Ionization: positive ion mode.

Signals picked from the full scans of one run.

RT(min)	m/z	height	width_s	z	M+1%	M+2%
2.78	511.293	1.5e4	2	2	47	-
2.78	356.685	1.4e4	2	2	33	-
2.78	680.357	9.4e3	2	-	-	-
2.78	536.537	5.8e3	2	2	77	-
2.78	413.684	4.9e3	2	-	-	-
2.78	375.656	3.6e3	2	-	-	-
2.78	416.200	2.0e4	2	2	43	-
2.78	248.223	1.2e4	2	-	-	-
2.78	544.625	8.1e3	2	3	82	-
2.78	455.579	5.7e3	2	3	74	-
2.78	593.323	4.6e3	3	-	-	-
2.78	446.260	4.2e3	2	-	-	-
2.78	443.425	3.9e3	2	-	-	-
2.78	408.212	3.6e3	2	-	-	-
2.79	442.927	2.5e4	2	-	-	-
2.79	663.884	1.3e4	2	2	78	-
2.79	455.572	5.1e3	2	3	82	-
2.79	706.394	8.0e3	2	1	28	-
2.79	372.677	7.0e3	2	2	34	-
2.79	506.278	4.0e3	3	-	-	-
2.80	609.300	8.2e3	3	-	-	-
2.80	583.300	5.2e3	6	-	-	-
2.80	325.183	3.8e3	2	-	-	-
2.80	487.267	3.8e3	2	-	-	-
2.80	506.027	3.8e3	2	-	-	-
2.80	674.362	3.6e3	2	3	112	-
2.80	597.554	3.6e3	2	-	-	-
2.80	512.274	2.8e4	2	2	50	-
2.80	443.264	2.6e4	3	-	-	-
2.80	539.232	1.9e4	2	2	46	-
2.80	501.513	1.8e4	2	-	-	-
2.80	341.848	1.2e4	2	3	65	-
2.80	341.500	8.7e3	2	-	-	-
2.80	359.825	8.6e3	2	3	59	-
2.80	442.746	6.0e3	2	-	-	-
2.80	813.441	6.0e3	2	-	-	-
2.80	597.312	5.8e3	3	-	-	-
2.80	472.773	5.8e3	2	2	57	-
2.80	523.267	5.7e3	2	-	-	-
2.80	542.243	5.0e3	2	2	49	-
2.80	305.151	4.5e3	2	2	41	-
2.80	447.752	4.0e3	2	-	-	-
2.80	609.817	3.9e3	2	-	-	-
2.80	492.285	3.9e3	3	-	-	-
2.80	598.353	3.6e3	2	-	-	-
2.81	366.823	1.2e4	2	3	58	-
2.81	549.730	9.9e3	2	1	17	-
2.81	250.605	8.0e3	2	2	29	-
2.81	492.776	6.9e3	2	-	-	-
2.81	447.597	6.6e3	2	3	69	-
2.81	367.154	6.5e3	3	-	-	-
2.81	443.935	5.9e3	3	-	-	-
2.81	610.304	5.4e3	2	-	-	-
2.81	532.250	4.7e3	2	-	-	-
2.81	605.961	3.7e3	2	3	87	-
2.81	774.402	2.4e4	3	1	33	9
2.81	586.285	5.8e3	2	1	38	-
2.81	398.690	4.8e3	2	1	33	-
2.81	680.329	4.5e3	1	2	62	-
2.81	438.254	3.8e3	2	-	-	-
2.82	703.360	3.1e4	2	1	28	10
2.82	406.678	3.0e4	2	2	39	-
2.82	774.395	2.6e4	3	1	30	8
2.82	772.417	1.2e4	3	1	34	-
2.82	405.690	7.1e3	3	-	-	-
2.82	387.703	6.9e3	2	1	38	-
2.82	433.982	5.4e3	3	2	47	-
2.82	270.794	4.9e3	3	-	-	-
2.82	352.183	4.9e3	2	2	45	-
2.82	271.454	4.4e3	2	-	-	-
2.82	578.305	1.1e4	2	3	89	-
2.82	620.788	8.6e3	2	2	56	-
2.82	771.423	7.6e3	2	-	-	-
2.82	775.397	6.3e3	3	1	36	-
2.82	236.999	3.8e3	12	-	-	-
2.82	426.841	3.7e3	2	-	-	-
2.82	577.338	3.6e3	2	2	72	-
2.83	521.780	1.2e4	2	2	46	-
2.83	434.234	5.3e3	3	-	-	-
2.83	405.188	4.6e3	3	-	-	-
2.83	561.327	6.9e3	3	1	36	-
2.84	481.261	2.4e4	2	-	-	-
2.84	747.908	2.3e4	2	2	71	-
2.84	629.639	1.6e4	2	3	105	-
2.84	511.594	1.3e4	2	3	80	-
2.84	682.366	9.5e3	2	2	70	-
2.84	383.947	8.4e3	2	2	41	-
2.84	552.478	6.2e3	2	-	-	-
2.84	384.199	5.9e3	2	-	-	-
2.84	459.279	5.6e3	2	-	-	-
2.84	670.319	5.2e3	2	2	72	-
2.84	552.679	4.7e3	2	-	-	-
2.84	471.939	4.7e3	2	-	-	-
2.84	552.280	4.6e3	2	-	-	-
2.84	690.353	4.6e3	3	2	49	-
2.84	492.938	4.4e3	3	-	-	-
2.84	646.844	3.9e3	3	2	59	-
2.84	766.885	3.8e3	2	2	76	-
2.84	239.969	5.6e3	6	-	-	-
2.84	165.044	4.4e3	5	-	-	-
